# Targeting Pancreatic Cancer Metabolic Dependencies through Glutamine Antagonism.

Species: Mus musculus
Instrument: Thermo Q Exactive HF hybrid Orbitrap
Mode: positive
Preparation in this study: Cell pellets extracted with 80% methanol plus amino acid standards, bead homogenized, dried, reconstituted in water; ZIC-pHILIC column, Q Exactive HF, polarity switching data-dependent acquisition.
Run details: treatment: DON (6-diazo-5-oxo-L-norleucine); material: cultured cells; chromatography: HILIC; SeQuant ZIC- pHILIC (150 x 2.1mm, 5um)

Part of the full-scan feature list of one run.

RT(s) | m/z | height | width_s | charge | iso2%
1727 | 122.025 | 4.1e4 | 19 | - | -
1731 | 212.040 | 5.2e4 | 15 | - | -
1736 | 122.027 | 3.5e4 | 12 | - | -
1739 | 212.034 | 6.3e4 | 49 | - | -
1739 | 122.028 | 4.0e4 | 19 | - | -
1740 | 212.039 | 7.4e4 | 29 | - | -
1742 | 252.048 | 4.8e4 | 63 | - | -
1750 | 122.030 | 4.1e4 | 7 | - | -
1750 | 158.154 | 3.0e4 | 274 | - | -
1754 | 212.040 | 6.2e4 | 7 | - | -
1754 | 122.029 | 4.0e4 | 9 | - | -
1758 | 122.029 | 3.9e4 | 14 | - | -
1761 | 212.151 | 7.3e4 | 33 | - | -
1762 | 78.099 | 2.9e4 | 11 | - | -
1767 | 122.030 | 4.1e4 | 11 | - | -
1774 | 78.100 | 2.9e4 | 10 | - | -
1780 | 122.030 | 4.1e4 | 7 | - | -
1797 | 212.041 | 4.2e4 | 8 | - | -
